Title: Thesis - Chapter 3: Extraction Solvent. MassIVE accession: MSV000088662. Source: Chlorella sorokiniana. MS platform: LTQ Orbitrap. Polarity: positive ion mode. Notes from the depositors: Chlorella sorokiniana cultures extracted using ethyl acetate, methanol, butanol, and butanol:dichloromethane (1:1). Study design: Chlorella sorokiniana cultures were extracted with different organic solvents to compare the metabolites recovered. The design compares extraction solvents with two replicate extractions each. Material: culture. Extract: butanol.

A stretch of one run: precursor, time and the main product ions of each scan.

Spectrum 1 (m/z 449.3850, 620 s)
133.0677, 5
156.0778, 4
167.0406, 4
187.2401, 4
204.9943, 5
205.0696, 14
205.0788, 30
205.0930, 7
205.1077, 4
205.1646, 6
220.8554, 4
225.1963, 100
238.8080, 4
249.8927, 7
278.2900, 5
284.0690, 18
302.3709, 7
328.0368, 4
329.0723, 5
329.7109, 6
337.2146, 5
353.0542, 4
373.2995, 6
376.1760, 5
418.5069, 7
425.9771, 5
447.8810, 5

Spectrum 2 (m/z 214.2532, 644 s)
85.9465, 6
93.0080, 6
101.0872, 6
115.1516, 8
119.1185, 6
129.1492, 6
132.1391, 6
181.8920, 7
186.1730, 6
204.9942, 7
205.0775, 48
205.1624, 9
214.2531, 100

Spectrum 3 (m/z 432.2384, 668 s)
130.0115, 4
149.0237, 6
157.9173, 3
167.1367, 3
175.1424, 3
194.8056, 4
204.9967, 5
205.0732, 9
205.0820, 24
228.9290, 4
250.9826, 3
251.8401, 4
281.1016, 11
284.0703, 13
295.6748, 4
319.2190, 4
321.3062, 4
329.7124, 5
369.1714, 8
373.3032, 5
387.1804, 100

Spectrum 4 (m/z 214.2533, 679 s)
79.9606, 7
90.0323, 6
111.9845, 6
142.1104, 6
159.0339, 5
180.9178, 6
204.8651, 5
204.9911, 9
205.0520, 7
205.0657, 12
205.0765, 40
205.0952, 7
205.1630, 7
214.2532, 100

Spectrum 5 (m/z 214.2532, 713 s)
50.9783, 5
86.9472, 7
94.9281, 6
96.9934, 5
97.0465, 6
143.8120, 8
149.0908, 7
167.1017, 6
168.0122, 7
174.7902, 6
204.9912, 7
205.0633, 7
205.0683, 7
205.0773, 40
205.0920, 10
214.2531, 100

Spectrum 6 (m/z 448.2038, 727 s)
130.0164, 5
149.0233, 8
205.0755, 38
205.1609, 8
274.2424, 7
279.1582, 8
284.0696, 19
331.6534, 5
335.0085, 6
404.1492, 100

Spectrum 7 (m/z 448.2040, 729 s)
120.0652, 4
135.0666, 5
149.0233, 8
165.8961, 5
204.9922, 6
205.0658, 9
205.0763, 32
205.0878, 9
219.0637, 4
279.1620, 6
284.0699, 17
285.8093, 4
296.6824, 4
302.3586, 5
329.6712, 7
344.2202, 5
359.2466, 5
367.3337, 4
376.6617, 5
383.2117, 4
389.3809, 5
393.1099, 4
403.1443, 7
404.1494, 100
420.7445, 5

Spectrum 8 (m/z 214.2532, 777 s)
53.0080, 5
58.9866, 5
67.0688, 5
75.9175, 5
76.9640, 6
76.9723, 6
96.1124, 5
154.9685, 5
167.8320, 7
199.0738, 7
204.1152, 7
205.0711, 44
205.1551, 7
214.2530, 100

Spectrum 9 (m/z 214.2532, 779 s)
70.0430, 5
71.0172, 6
73.0972, 5
73.9679, 6
80.0143, 6
93.8655, 6
96.9716, 5
106.8855, 6
107.9853, 5
115.9741, 6
121.9803, 6
132.9477, 5
167.1529, 5
177.7949, 6
195.1443, 6
204.9919, 10
205.0547, 7
205.0665, 10
205.0771, 40
205.0887, 6
205.1066, 7
205.1628, 10
214.2531, 100

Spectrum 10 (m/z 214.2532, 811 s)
52.0388, 5
62.9413, 7
68.9423, 7
69.0660, 7
69.9598, 7
86.0667, 7
88.0987, 6
98.9032, 7
124.0500, 7
138.9020, 7
157.1425, 6
178.1645, 7
204.9856, 12
205.0706, 55
205.1554, 10
214.2531, 100

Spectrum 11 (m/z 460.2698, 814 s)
138.0905, 3
141.9727, 3
181.9120, 3
204.9902, 4
205.0668, 8
205.0755, 19
209.9877, 3
211.1080, 3
216.9850, 3
225.8120, 3
249.9109, 3
260.8664, 3
263.9102, 4
283.0252, 4
284.0695, 13
295.1157, 5
296.1658, 4
309.9719, 3
414.1912, 3
415.2111, 100
418.4932, 3
429.3742, 4
444.2332, 3

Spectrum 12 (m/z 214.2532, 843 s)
51.9043, 6
58.9105, 5
76.9554, 6
190.7695, 6
194.8596, 7
205.0523, 8
205.0597, 8
205.0695, 46
205.0894, 6
205.1544, 14
214.2530, 100

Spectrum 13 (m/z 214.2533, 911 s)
60.9388, 5
63.0518, 6
64.9258, 7
71.0175, 7
79.9338, 7
81.0955, 8
82.0698, 6
87.0495, 6
90.1264, 6
145.9345, 6
163.8903, 7
173.8635, 7
190.0429, 8
196.9901, 7
202.9449, 7
205.0609, 8
205.0639, 8
205.0749, 46
205.0876, 6
205.0948, 7
205.1601, 8
214.2532, 100

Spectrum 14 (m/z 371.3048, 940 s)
93.9728, 4
98.0817, 4
120.1004, 4
122.0303, 4
126.0583, 4
136.1037, 4
152.1985, 5
175.1088, 4
189.9244, 4
204.9931, 6
205.0580, 6
205.0782, 29
205.0957, 6
205.1637, 6
258.2008, 5
267.1859, 4
284.0702, 13
329.6739, 6
335.0298, 4
371.3058, 100

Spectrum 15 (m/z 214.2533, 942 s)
64.9075, 6
73.8885, 7
105.9873, 7
159.1205, 7
165.9019, 7
183.0713, 7
204.9898, 8
205.0748, 46
205.1599, 11
214.2534, 100

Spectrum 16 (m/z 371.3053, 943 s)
110.9513, 3
126.9767, 2
131.0296, 3
143.8491, 3
151.8752, 3
153.8024, 3
162.0235, 2
165.9045, 3
172.0820, 3
180.7836, 2
205.0546, 3
205.0607, 4
205.0740, 19
205.0838, 3
205.0914, 5
205.1599, 4
216.2353, 3
232.8876, 3
243.8842, 3
284.0699, 11
302.3610, 3
329.6925, 5
371.3062, 100

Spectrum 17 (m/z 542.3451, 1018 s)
149.0244, 1
204.9961, 2
205.0807, 6
205.1018, 1
205.1661, 1
284.0692, 3
303.9853, 1
418.4775, 1
439.2817, 23
455.2769, 100
472.4217, 1
483.2713, 20
537.5078, 1

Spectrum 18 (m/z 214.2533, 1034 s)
53.0253, 7
55.9046, 6
56.9472, 6
63.8830, 7
63.9370, 6
72.0108, 7
73.9768, 7
84.0786, 6
116.8671, 6
159.9328, 8
204.9932, 12
205.0780, 49
205.1637, 9
214.2532, 100

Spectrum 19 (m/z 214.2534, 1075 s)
66.9941, 7
75.9979, 6
86.9856, 6
115.1382, 7
139.9569, 6
204.9963, 9
205.0816, 50
214.2531, 100

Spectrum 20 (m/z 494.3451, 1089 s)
165.8932, 4
168.1595, 4
172.0867, 4
175.1105, 4
201.9576, 4
204.9950, 7
205.0594, 5
205.0799, 27
205.1003, 6
208.2385, 4
268.7561, 4
274.2307, 5
279.1605, 5
283.1872, 4
284.0696, 16
284.2412, 4
292.3642, 4
303.7236, 4
335.0052, 5
388.0919, 4
407.2772, 100
418.4651, 5
457.0292, 4
472.4045, 7
477.3453, 4

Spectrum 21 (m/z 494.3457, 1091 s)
133.8743, 4
139.1430, 3
149.0243, 4
180.1316, 4
204.9963, 7
205.0819, 28
205.1318, 3
205.1670, 6
274.2086, 4
279.1602, 6
284.0699, 14
329.6633, 5
340.2339, 4
368.9002, 4
407.2776, 100
435.2726, 6
472.3616, 5

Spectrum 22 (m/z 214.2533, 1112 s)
70.9784, 5
71.0459, 7
73.9167, 6
74.0587, 6
83.8953, 6
97.9095, 7
108.0097, 7
113.1344, 7
122.8534, 6
128.9701, 7
151.8947, 6
163.8574, 6
205.0807, 50
205.1671, 10
211.2031, 6
214.2533, 100

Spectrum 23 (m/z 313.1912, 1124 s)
75.9390, 2
84.0646, 3
100.8623, 3
105.8660, 2
108.0823, 2
113.1411, 2
114.0594, 2
122.1473, 2
123.9959, 3
124.0834, 2
155.1263, 2
169.8677, 2
201.0019, 3
204.9973, 3
205.0608, 2
205.0829, 15
205.0906, 3
205.1027, 5
205.1677, 4
228.9223, 3
257.1284, 100
274.2216, 3
284.0695, 11
310.2660, 3

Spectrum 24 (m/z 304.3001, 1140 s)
117.8825, 6
147.9090, 7
158.1779, 5
204.9959, 9
205.0810, 44
205.1660, 10
212.2372, 100
244.8329, 6
247.9005, 6
249.8583, 7
258.1766, 6
274.2213, 7
284.0703, 23
286.9949, 6
288.8384, 6
304.2997, 42

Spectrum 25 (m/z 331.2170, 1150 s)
81.9593, 5
87.0044, 4
87.0820, 5
95.0715, 4
113.8886, 5
127.8975, 5
178.1881, 4
204.9976, 7
205.0632, 6
205.0833, 30
205.1031, 9
227.1794, 5
284.0693, 20
301.1699, 28
329.6992, 6
331.2168, 100

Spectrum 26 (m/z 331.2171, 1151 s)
86.8816, 4
109.1028, 4
116.9044, 4
127.1684, 5
127.9818, 4
163.7929, 4
189.9578, 4
205.0097, 5
205.0787, 17
205.0867, 25
205.1725, 6
223.2791, 5
284.0698, 16
301.1696, 23
312.3854, 5
329.6874, 5
331.2169, 100

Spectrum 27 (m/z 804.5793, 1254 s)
236.1489, 8
249.8746, 6
284.0696, 22
322.0831, 6
329.6898, 9
374.4404, 5
418.4774, 6
426.2234, 6
472.4160, 9
502.3528, 100
520.3635, 76
528.4092, 5
537.5090, 5
550.5851, 6
558.6393, 6
604.1036, 5
639.0640, 5
646.1972, 10
686.3416, 6
704.3411, 6
708.9825, 6
726.2960, 6
727.9403, 6
804.5721, 13

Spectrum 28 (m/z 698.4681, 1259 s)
190.2290, 6
205.0699, 10
205.0872, 38
205.1014, 6
205.1724, 7
227.2006, 100
249.8693, 8
284.0695, 24
302.3406, 7
326.8403, 6
335.1611, 6
379.9088, 7
389.3727, 7
418.4642, 7
453.8225, 6
473.3386, 7
513.8911, 5
591.4409, 6
646.1661, 11
682.6169, 5

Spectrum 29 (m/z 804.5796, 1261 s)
228.1603, 7
273.8146, 6
283.9701, 6
284.0706, 21
297.6926, 8
302.3534, 7
313.7506, 6
345.8148, 7
389.4765, 8
502.3532, 100
520.3638, 88
619.7317, 6
646.1831, 8
693.7765, 6
726.0274, 7
731.0746, 5
744.7205, 7
804.5756, 16

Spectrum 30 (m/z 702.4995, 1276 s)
186.0050, 4
205.0844, 37
216.8883, 6
227.2005, 100
264.2529, 5
284.0698, 20
298.6927, 5
316.6611, 6
329.7039, 7
379.4485, 5
380.0069, 5
389.4807, 6
419.7784, 5
472.4208, 7
506.4645, 7
512.2651, 6
537.5073, 6
552.7666, 6
628.3554, 5
646.2234, 13
672.5370, 6
674.3560, 5

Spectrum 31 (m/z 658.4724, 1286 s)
193.1157, 5
199.1609, 5
205.0016, 7
205.0727, 8
205.0865, 31
205.1040, 6
205.1719, 8
213.9093, 6
227.2005, 100
239.7608, 4
249.8649, 6
284.0697, 18
321.3420, 5
323.9948, 5
359.2806, 7
389.4628, 6
395.9872, 5
413.7888, 5
418.4557, 7
419.0965, 5
441.7129, 5
467.9545, 6
472.3983, 10
520.3730, 5
537.4813, 8
583.8318, 6
626.1105, 5
646.1694, 10

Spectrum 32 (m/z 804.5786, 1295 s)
236.1489, 9
238.2894, 4
238.7693, 5
249.8568, 6
258.7582, 5
284.0700, 17
284.1216, 5
350.9913, 5
362.9737, 5
418.4428, 5
472.3906, 6
484.5233, 5
502.3525, 100
516.7860, 4
516.8030, 4
520.3632, 81
529.7523, 5
570.0042, 5
584.1995, 4
592.8466, 7
594.5041, 6
641.9382, 5
646.2364, 9
658.7545, 5
673.4340, 5
783.0289, 5
788.5309, 5
804.5765, 19

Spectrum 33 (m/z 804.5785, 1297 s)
236.1485, 5
258.2633, 5
272.2298, 5
284.0698, 20
294.3546, 5
302.3399, 6
302.3723, 5
371.1653, 6
393.2452, 5
412.8587, 6
418.4642, 5
422.4828, 5
429.0410, 5
429.1975, 5
440.8304, 5
461.9170, 5
472.4065, 7
502.3524, 100
520.3633, 78
527.4327, 5
590.4454, 5
610.6299, 6
612.2689, 5
646.2330, 9
727.3151, 6
733.1761, 5
764.6384, 5
804.5750, 18

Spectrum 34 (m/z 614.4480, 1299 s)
191.0943, 3
205.0794, 7
205.0891, 28
205.0995, 7
205.1749, 5
222.2371, 4
227.2005, 100
261.7721, 4
270.9630, 4
271.2278, 4
284.0688, 16
359.2786, 6
393.2869, 4
418.4458, 4
448.7872, 4
450.7297, 3
451.2322, 4
463.2631, 4
472.3880, 5
489.8026, 5
501.3584, 4
521.0752, 4
537.4715, 4
587.8522, 4

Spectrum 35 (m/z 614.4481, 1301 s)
183.9953, 3
205.0059, 6
205.0820, 9
205.0914, 21
205.1770, 4
227.2008, 100
284.0692, 11
302.3398, 3
329.7054, 5
353.2059, 3
403.4449, 3
418.4615, 4
421.3892, 3
472.3929, 4
507.6186, 3
599.0767, 3

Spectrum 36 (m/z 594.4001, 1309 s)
164.1558, 5
165.9938, 4
205.0004, 6
205.0861, 33
205.0966, 11
205.1062, 7
233.2953, 5
249.8814, 5
259.0028, 5
274.2471, 7
284.0701, 18
309.2061, 100
329.7004, 6
368.2119, 5
418.4891, 6
472.4367, 6
491.6691, 5
515.4776, 6
571.3849, 5

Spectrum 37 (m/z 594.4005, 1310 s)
171.1054, 5
194.1002, 5
205.0012, 9
205.0863, 37
205.1037, 5
225.7580, 4
258.7431, 7
284.0695, 17
302.3606, 6
309.2059, 100
362.4306, 6
385.0484, 6
400.8071, 5
418.4910, 9
527.3364, 6
532.4111, 5
549.2026, 5
569.9170, 5

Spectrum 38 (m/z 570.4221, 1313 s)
146.8175, 4
149.0228, 4
157.1933, 4
195.1068, 3
205.0011, 6
205.0781, 7
205.0873, 26
205.1018, 4
205.1731, 6
227.2005, 100
240.0690, 3
250.7499, 4
262.0830, 4
274.9025, 4
279.1595, 5
283.7785, 3
284.0699, 14
315.2280, 4
359.2828, 4
373.2828, 5
418.4890, 5
435.1690, 4
445.7353, 4
448.7520, 4
451.6661, 3
457.3417, 3
472.4350, 5
537.5264, 5

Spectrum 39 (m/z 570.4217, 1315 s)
155.0953, 3
157.1167, 3
205.0019, 4
205.0681, 4
205.0863, 22
205.1737, 5
226.1381, 3
227.2008, 100
244.0845, 4
249.8662, 4
250.0341, 4
259.0296, 3
284.0697, 14
293.0074, 4
329.7006, 6
343.2013, 3
373.2604, 4
448.7642, 5
472.4063, 5
498.1971, 4
537.4908, 4
561.4800, 4

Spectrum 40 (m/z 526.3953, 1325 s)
141.8792, 5
165.0934, 6
173.9777, 6
205.0672, 7
205.0874, 34
205.0969, 6
205.1060, 9
213.7797, 6
227.2006, 100
284.0695, 21
301.1110, 6
311.2267, 5
329.6796, 8
354.9850, 6
448.7293, 8
488.7366, 6
490.7877, 5
513.1319, 5

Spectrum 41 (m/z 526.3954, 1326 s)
132.9440, 4
155.8807, 4
205.0797, 8
205.0892, 35
205.1069, 5
205.8881, 5
227.2005, 100
284.0694, 19
297.8581, 4
326.0504, 5
329.6794, 7
384.1830, 5
470.4001, 6
472.4040, 6
512.5842, 5

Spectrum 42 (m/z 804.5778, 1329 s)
236.1486, 6
258.9153, 4
262.8048, 3
279.1583, 5
284.0697, 15
329.6849, 4
354.9200, 4
389.4524, 3
411.9483, 4
418.4605, 5
439.0978, 4
502.3520, 100
517.8278, 4
520.3625, 73
521.5793, 5
556.0312, 4
556.5010, 4
557.0015, 4
646.1818, 11
669.7390, 4
715.5805, 5
727.3450, 6
738.2578, 4
804.5740, 16

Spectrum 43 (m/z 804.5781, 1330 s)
220.2206, 3
238.1343, 4
284.0692, 11
311.2175, 4
335.0159, 4
375.9808, 4
418.4771, 4
419.2870, 4
448.9753, 4
469.7661, 4
502.3526, 100
520.3630, 79
525.6951, 4
558.7823, 4
571.1594, 4
572.0766, 5
582.5277, 4
646.1823, 8
761.3413, 4
804.5748, 13

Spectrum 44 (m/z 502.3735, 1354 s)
139.8820, 7
205.0072, 6
205.0746, 10
205.0941, 42
205.1137, 10
205.1800, 7
213.1708, 6
214.2597, 6
258.2647, 6
279.1598, 9
284.0694, 20
284.2675, 6
291.2311, 28
296.7448, 6
297.1623, 6
329.6837, 7
331.3379, 6
345.1468, 6
359.2064, 100
373.2723, 7
378.6878, 7
387.1670, 6
389.4674, 7
393.0817, 6
418.4855, 10
444.7238, 8
472.4253, 7
480.9279, 5

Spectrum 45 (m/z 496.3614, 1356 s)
134.0639, 3
140.1149, 3
141.8130, 3
179.0262, 3
189.0751, 3
201.7591, 6
205.0101, 4
205.0709, 4
205.0786, 4
205.0953, 17
205.1161, 4
205.1805, 3
284.0696, 10
329.6925, 4
379.1794, 3
393.2977, 25
409.2923, 100
432.0421, 3
458.3974, 3
472.2961, 3

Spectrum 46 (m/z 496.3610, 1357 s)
205.0681, 3
205.0705, 3
205.0847, 8
205.0942, 21
205.1043, 8
269.7499, 3
274.2462, 3
279.1598, 4
284.0697, 12
321.2543, 3
370.4325, 3
373.2745, 5
393.2975, 32
409.2924, 100
427.3305, 3
455.0954, 4
472.4258, 4

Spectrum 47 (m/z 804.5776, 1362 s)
227.1356, 4
230.8105, 4
236.1496, 7
284.0703, 13
373.2638, 5
379.3540, 4
438.9395, 4
447.6657, 4
472.4134, 7
476.0772, 4
476.7453, 4
502.3529, 100
520.3633, 90
540.1603, 5
545.9263, 4
549.2366, 4
550.6006, 4
581.3907, 4
588.3240, 4
601.6738, 4
646.2020, 8
649.4943, 4
656.1278, 4
686.2978, 4
727.8049, 4
728.8115, 4
736.1808, 4
804.5795, 14

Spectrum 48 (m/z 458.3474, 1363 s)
128.0651, 5
141.0110, 4
141.8461, 4
205.0287, 6
205.0774, 12
205.0938, 30
205.1140, 5
215.0075, 5
275.2801, 4
276.8482, 5
284.0697, 18
286.9284, 5
302.3498, 7
304.3518, 5
315.1801, 100
317.1996, 4
329.6895, 7
335.1041, 4
415.8949, 5
416.3327, 6
450.7318, 5

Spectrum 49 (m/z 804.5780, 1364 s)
274.2410, 4
277.3290, 3
284.0697, 14
293.8504, 4
327.9630, 4
329.6864, 5
335.0163, 4
345.0743, 4
350.9794, 3
354.2741, 3
354.7522, 4
418.4775, 5
472.4256, 4
502.3526, 100
520.3635, 73
551.9531, 4
603.0076, 3
610.2665, 4
619.5099, 3
627.2734, 3
641.4644, 3
646.1868, 7
650.0305, 3
684.5220, 3
715.2251, 4
727.4009, 3
804.5762, 12

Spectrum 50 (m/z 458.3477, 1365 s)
126.9217, 5
130.8514, 5
149.0245, 5
156.9248, 4
160.1080, 5
169.8811, 5
205.0766, 5
205.0950, 31
205.1146, 9
205.1809, 6
212.8528, 5
229.7977, 4
254.2681, 4
266.7299, 4
284.0698, 15
315.1803, 100
331.9309, 4
332.8509, 5
343.3785, 5
387.7144, 5
389.4755, 5
398.1964, 4
400.4267, 5
425.5175, 4

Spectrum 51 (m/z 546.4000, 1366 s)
177.1128, 5
191.1060, 4
205.0712, 6
205.0953, 24
205.1813, 6
209.1167, 4
211.8774, 4
228.0544, 4
235.1321, 4
247.2054, 16
279.1589, 10
283.7771, 5
284.0699, 11
291.2319, 36
315.1804, 8
317.2482, 6
335.2581, 52
359.2088, 6
373.2992, 4
403.2325, 100
418.5107, 5
419.0077, 4
436.8644, 4
441.3206, 11
457.4733, 4
472.4561, 4
485.3458, 10
502.2996, 4
